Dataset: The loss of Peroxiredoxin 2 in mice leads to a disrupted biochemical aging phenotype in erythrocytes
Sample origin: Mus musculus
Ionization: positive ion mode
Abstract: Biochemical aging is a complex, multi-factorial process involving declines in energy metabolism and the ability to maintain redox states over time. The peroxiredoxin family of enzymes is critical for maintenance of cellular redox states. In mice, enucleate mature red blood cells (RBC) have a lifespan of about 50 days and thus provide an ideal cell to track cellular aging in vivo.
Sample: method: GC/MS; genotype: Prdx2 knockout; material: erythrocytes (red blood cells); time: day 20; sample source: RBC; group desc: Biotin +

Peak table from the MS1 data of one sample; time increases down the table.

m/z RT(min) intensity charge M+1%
129.3 15.88 6.9e4 - -
431.3 15.88 5.7e4 - -
190.1 15.89 6.8e4 - -
210.2 15.89 6.3e4 - -
265.1 15.89 1.4e5 - -
205.0 15.89 8.2e4 - -
355.9 15.89 7.0e4 - -
56.1 15.90 5.8e4 - -
356.2 15.90 7.2e4 - -
145.2 15.90 6.2e4 - -
133.1 15.90 2.3e5 - -
205.4 15.90 1.6e5 - -
194.0 15.90 7.4e4 - -
179.0 15.90 6.8e4 - -
340.0 15.91 6.4e4 - -
250.0 15.91 6.3e4 - -
129.1 15.91 6.7e4 - -
81.1 15.92 7.4e4 - -
313.5 15.92 6.7e4 - -
203.2 15.92 5.9e4 - -
132.5 15.93 9.5e4 - -
326.0 15.93 8.7e4 - -
78.1 15.93 6.4e4 - -
324.7 15.93 9.8e4 - -
430.2 15.93 9.3e4 - -
400.2 15.93 6.3e4 - -
177.1 15.93 1.0e5 - -
146.3 15.93 7.3e4 - -
57.1 15.94 9.6e4 - -
316.3 15.94 5.7e4 - -
313.5 15.95 6.7e4 - -
117.2 15.95 6.8e4 - -
268.1 15.95 6.3e4 - -
417.1 15.95 5.8e4 - -
162.8 15.95 6.6e4 - -
309.3 15.95 6.5e4 - -
249.4 15.95 5.9e4 - -
266.1 15.96 6.0e4 - -
190.3 15.96 1.1e5 - -
96.8 15.96 8.2e4 - -
223.1 15.96 7.8e4 - -
131.0 15.96 6.6e4 - -
95.2 15.97 8.6e4 - -
220.7 15.97 8.0e4 - -
222.2 15.97 6.9e4 - -
325.1 15.97 1.6e5 - -
148.1 15.97 1.2e5 - -
117.0 15.97 9.8e4 - -
326.1 15.98 1.2e5 - -
132.4 15.98 9.6e4 - -
134.4 15.98 7.0e4 - -
416.0 15.98 6.9e4 - -
264.6 15.98 7.4e4 - -
297.3 15.98 6.1e4 - -
72.3 15.99 1.6e5 - -
145.9 15.99 1.0e5 - -
103.0 15.99 6.6e4 - -
431.2 15.99 6.2e4 - -
249.0 16.00 1.1e5 - -
355.6 16.00 7.6e4 - -
280.5 16.00 1.7e5 - -
204.2 16.00 1.0e5 - -
55.1 16.00 6.2e4 - -
342.1 16.01 1.9e5 - -
134.0 16.01 7.1e4 - -
146.4 16.02 1.3e5 - -
204.8 16.02 9.7e4 - -
145.3 16.02 6.5e4 - -
115.2 16.02 6.3e4 - -
131.2 16.02 9.9e4 - -
269.1 16.02 6.3e4 - -
431.2 16.02 5.8e4 1 47
219.2 16.03 6.2e4 - -
343.1 16.03 1.1e5 - -
430.1 16.03 8.7e4 - -
251.1 16.03 8.0e4 - -
210.2 16.03 7.7e4 - -
205.7 16.04 1.7e5 - -
165.1 16.04 5.8e4 - -
340.5 16.04 1.9e5 - -
132.5 16.05 1.3e5 - -
163.2 16.05 6.1e4 - -
324.4 16.06 6.5e4 - -
135.1 16.06 9.2e4 - -
178.4 16.06 5.8e4 - -
89.1 16.07 6.8e4 - -
77.1 16.07 6.7e4 - -
195.2 16.07 6.4e4 - -
295.2 16.07 5.8e4 - -
72.3 16.07 1.7e5 - -
204.4 16.07 7.3e4 - -
356.2 16.07 6.1e4 - -
399.1 16.07 6.9e4 - -
267.1 16.08 1.3e5 - -
328.2 16.08 6.2e4 - -
176.2 16.08 5.8e4 - -
131.9 16.08 6.9e4 - -
146.4 16.09 8.5e4 - -
95.2 16.09 8.5e4 - -
55.1 16.09 6.2e4 - -
279.1 16.09 6.0e4 - -
354.4 16.10 6.2e4 - -
205.2 16.10 1.5e5 - -
340.0 16.11 8.1e4 - -
221.2 16.11 1.5e5 - -
78.1 16.11 6.9e4 - -
339.2 16.11 5.9e4 - -
163.0 16.12 8.5e4 - -
253.1 16.12 6.9e4 - -
415.2 16.13 8.0e4 - -
71.9 16.14 9.5e4 - -
204.0 16.14 6.3e4 - -
355.0 16.14 1.1e5 - -
191.9 16.15 1.3e5 - -
119.0 16.15 9.6e4 - -
162.8 16.15 6.1e4 - -
430.1 16.15 9.6e4 - -
132.1 16.15 9.0e4 - -
117.0 16.15 8.0e4 - -
264.9 16.16 1.3e5 - -
210.1 16.16 7.9e4 - -
268.0 16.16 6.9e4 - -
145.6 16.16 9.2e4 - -
429.1 16.17 1.5e5 - -
280.2 16.17 1.2e5 - -
222.3 16.17 7.1e4 - -
338.9 16.17 7.0e4 - -
279.2 16.17 6.0e4 - -
324.2 16.17 7.6e4 - -
356.2 16.17 5.8e4 - -
87.1 16.17 6.2e4 - -
205.4 16.18 1.5e5 - -
204.6 16.18 1.0e5 - -
189.2 16.18 6.4e4 - -
96.7 16.19 9.5e4 - -
340.1 16.19 5.7e4 - -
57.2 16.19 6.0e4 - -
249.1 16.20 9.3e4 - -
132.8 16.20 2.2e5 - -
95.8 16.20 1.5e5 - -
134.2 16.20 6.4e4 - -
55.1 16.20 6.3e4 - -
190.2 16.20 8.1e4 - -
177.1 16.21 1.2e5 - -
299.1 16.21 6.9e4 - -
325.0 16.22 2.0e5 - -
415.1 16.22 8.8e4 - -
356.1 16.22 6.5e4 - -
115.1 16.22 6.2e4 - -
145.8 16.22 6.7e4 - -
295.1 16.23 7.0e4 - -
220.6 16.23 6.6e4 - -
192.1 16.23 1.4e5 - -
148.0 16.23 1.2e5 - -
105.2 16.23 5.8e4 - -
163.0 16.24 8.8e4 - -
401.1 16.24 7.8e4 - -
96.8 16.25 8.1e4 - -
190.6 16.25 1.0e5 - -
205.6 16.25 1.0e5 - -
135.1 16.25 9.2e4 - -
219.1 16.25 6.9e4 - -
102.9 16.25 6.3e4 - -
96.1 16.26 1.9e5 - -
399.1 16.26 6.2e4 - -
114.9 16.26 6.0e4 - -
266.2 16.26 5.7e4 - -
146.4 16.27 9.6e4 - -
132.2 16.27 7.8e4 - -
195.1 16.27 5.7e4 - -
204.4 16.27 1.1e5 - -
415.2 16.27 9.4e4 - -
117.1 16.27 9.2e4 - -
203.3 16.27 6.3e4 - -
430.4 16.28 6.9e4 - -
249.3 16.28 5.7e4 - -
251.1 16.28 7.7e4 - -
267.1 16.29 1.7e5 - -
72.1 16.29 1.1e5 - -
194.1 16.29 5.8e4 - -
356.1 16.29 7.2e4 - -
72.4 16.30 1.6e5 - -
177.3 16.30 8.3e4 - -
69.1 16.30 5.7e4 - -
133.7 16.30 7.1e4 - -
131.2 16.30 6.4e4 - -
59.1 16.30 9.2e4 - -
55.1 16.30 7.0e4 - -
430.0 16.31 1.1e5 - -
190.6 16.31 1.7e5 - -
118.7 16.31 6.8e4 - -
327.0 16.32 1.8e5 - -
340.3 16.32 1.1e5 - -
71.5 16.32 5.8e4 - -
268.2 16.32 6.4e4 - -
96.8 16.32 6.0e4 - -
204.9 16.33 1.2e5 - -
205.8 16.33 2.0e5 - -
96.0 16.34 2.3e5 - -
210.1 16.34 8.8e4 - -
134.2 16.34 7.5e4 - -
431.1 16.34 6.7e4 1 21
339.9 16.35 6.4e4 - -
179.0 16.35 5.9e4 - -
265.2 16.35 1.2e5 - -
280.1 16.35 1.3e5 - -
249.2 16.35 9.7e4 - -
401.1 16.35 8.1e4 - -
149.1 16.37 9.7e4 - -
69.1 16.37 8.5e4 - -
295.0 16.37 6.3e4 1 32
264.8 16.37 1.3e5 - -
129.1 16.37 1.5e5 - -
280.3 16.37 1.3e5 - -
310.0 16.37 9.3e4 - -
313.0 16.37 8.0e4 - -
81.1 16.37 6.9e4 - -
251.0 16.37 6.6e4 - -
313.8 16.37 6.4e4 - -
155.2 16.37 6.1e4 1 8
340.6 16.38 1.1e5 - -
55.1 16.38 7.7e4 - -
176.6 16.38 6.4e4 - -
72.3 16.38 2.6e5 - -
95.4 16.38 8.8e4 - -
56.1 16.38 7.8e4 - -
267.3 16.39 1.2e5 - -
309.1 16.39 6.3e4 - -
219.0 16.39 5.7e4 - -
204.5 16.40 1.0e5 - -
248.9 16.40 8.7e4 - -
78.1 16.40 7.5e4 - -
163.0 16.40 5.7e4 - -
190.6 16.40 1.2e5 - -
135.1 16.40 8.8e4 - -
117.1 16.40 7.1e4 - -
266.3 16.40 7.5e4 - -
189.4 16.40 5.8e4 - -
326.1 16.41 7.9e4 - -
220.2 16.41 6.0e4 - -
284.2 16.41 7.0e4 - -
268.2 16.41 6.5e4 - -
179.1 16.41 6.5e4 - -
133.0 16.42 2.1e5 - -
355.1 16.42 1.8e5 - -
192.3 16.42 1.5e5 - -
191.4 16.42 1.3e5 - -
269.1 16.42 7.2e4 - -
279.0 16.43 6.0e4 - -
342.1 16.43 1.9e5 - -
66.3 16.43 5.7e4 - -
429.2 16.44 1.4e5 - -
146.7 16.44 2.1e5 - -
222.4 16.44 6.5e4 - -
179.1 16.44 6.4e4 - -
132.1 16.45 8.4e4 - -
76.8 16.45 7.2e4 - -
119.0 16.45 1.0e5 - -
194.1 16.45 6.4e4 - -
72.0 16.45 8.9e4 - -
251.3 16.45 6.4e4 - -
237.0 16.45 5.7e4 - -
205.3 16.46 1.7e5 - -
355.5 16.46 7.4e4 - -
77.1 16.46 7.2e4 - -
357.1 16.46 7.0e4 - -
269.1 16.46 5.8e4 1 25
415.2 16.46 9.3e4 - -
428.8 16.46 6.9e4 - -
204.9 16.47 1.1e5 - -
295.2 16.47 6.6e4 - -
203.9 16.48 7.7e4 - -
356.2 16.48 6.6e4 - -
313.3 16.49 7.0e4 1 34
249.0 16.49 9.1e4 - -
210.3 16.49 7.5e4 - -
326.1 16.50 6.7e4 - -
131.2 16.50 5.8e4 - -
430.2 16.50 8.4e4 - -
194.2 16.50 6.5e4 - -
133.4 16.50 1.2e5 - -
195.1 16.50 7.5e4 - -
193.2 16.51 1.6e5 - -
280.0 16.51 7.8e4 - -
219.2 16.51 6.2e4 - -
117.0 16.51 7.1e4 - -
72.4 16.52 2.3e5 - -
431.2 16.52 6.2e4 - -
134.1 16.52 5.7e4 - -
135.2 16.52 8.1e4 - -
194.1 16.52 7.9e4 - -
401.2 16.52 6.6e4 - -
77.1 16.52 6.0e4 - -
148.1 16.53 1.2e5 - -
339.3 16.53 7.6e4 - -
264.5 16.54 8.2e4 - -
343.3 16.54 7.3e4 - -
284.1 16.54 6.9e4 - -
146.1 16.55 9.2e4 - -
204.7 16.55 9.3e4 - -
59.2 16.55 7.9e4 - -
415.3 16.55 7.1e4 - -
253.0 16.56 6.4e4 - -
118.2 16.56 5.7e4 - -
96.1 16.56 2.5e5 - -
295.2 16.56 7.0e4 - -
343.0 16.57 1.2e5 - -
132.3 16.57 8.3e4 - -
357.2 16.57 5.9e4 1 31
430.2 16.57 1.0e5 - -
340.3 16.57 6.4e4 - -
428.1 16.57 5.8e4 - -
72.3 16.57 2.5e5 - -
146.4 16.57 1.2e5 - -
135.3 16.57 9.5e4 - -
131.1 16.57 6.3e4 - -
223.2 16.58 7.0e4 1 19
163.0 16.59 6.4e4 - -
328.1 16.59 7.6e4 - -
269.2 16.59 7.2e4 - -
117.0 16.59 6.7e4 - -
118.7 16.59 6.6e4 - -
134.1 16.59 5.9e4 - -
280.5 16.59 2.0e5 - -
146.0 16.59 6.2e4 - -
96.5 16.60 9.2e4 - -
176.9 16.60 7.3e4 - -
190.7 16.60 2.1e5 - -
339.8 16.61 6.7e4 - -
357.2 16.61 6.4e4 1 32
189.4 16.61 6.1e4 - -
204.9 16.61 1.1e5 - -
204.3 16.62 8.0e4 - -
135.0 16.62 7.6e4 - -
356.3 16.62 6.1e4 - -
190.6 16.63 1.2e5 - -
415.2 16.63 9.0e4 - -
132.1 16.63 6.4e4 - -
59.3 16.63 7.2e4 - -
354.5 16.63 6.8e4 - -
71.4 16.63 6.1e4 - -
265.1 16.64 1.1e5 - -
131.2 16.64 6.1e4 - -
221.0 16.64 1.5e5 - -
268.1 16.64 5.8e4 - -
284.2 16.65 6.0e4 - -
269.3 16.65 5.8e4 - -
72.1 16.65 1.1e5 - -
210.0 16.65 6.8e4 - -
190.3 16.66 9.8e4 - -
489.1 16.66 5.8e4 - -
429.1 16.67 1.4e5 - -
266.0 16.68 9.0e4 - -
192.1 16.69 1.1e5 - -
328.2 16.69 6.2e4 - -
197.2 16.69 5.7e4 - -
267.1 16.69 1.8e5 - -
133.2 16.69 1.3e5 - -
311.1 16.69 6.9e4 - -
343.2 16.69 9.9e4 - -
95.8 16.71 1.1e5 - -
211.1 16.71 6.3e4 - -
149.1 16.71 1.2e5 - -
204.8 16.71 1.1e5 - -
431.2 16.71 6.8e4 - -
399.1 16.71 6.9e4 - -
339.8 16.71 6.0e4 - -
119.0 16.72 1.2e5 - -
202.7 16.72 7.6e4 - -
430.2 16.72 6.6e4 - -
340.0 16.72 8.3e4 - -
266.0 16.72 6.7e4 - -
401.1 16.72 5.8e4 - -
72.2 16.73 1.5e5 - -
194.1 16.73 7.1e4 - -
220.5 16.74 6.6e4 - -
134.9 16.75 7.0e4 - -
219.2 16.75 6.7e4 - -
146.2 16.75 9.7e4 - -
96.9 16.75 8.2e4 - -
190.2 16.76 7.6e4 - -
210.2 16.76 6.6e4 - -
95.6 16.76 1.5e5 - -
340.6 16.76 1.5e5 - -
268.2 16.76 6.5e4 - -
250.9 16.76 6.5e4 - -
205.3 16.77 1.4e5 - -
206.1 16.77 2.5e5 - -
132.7 16.77 1.6e5 - -
324.7 16.78 8.7e4 - -
414.3 16.79 5.7e4 - -
78.1 16.79 7.1e4 - -
195.1 16.79 6.6e4 - -
416.2 16.79 1.1e5 1 39
59.1 16.79 7.9e4 - -
71.4 16.79 6.1e4 - -
253.2 16.80 7.9e4 - -
251.1 16.80 7.3e4 - -
96.9 16.80 7.8e4 - -
268.1 16.81 9.2e4 - -
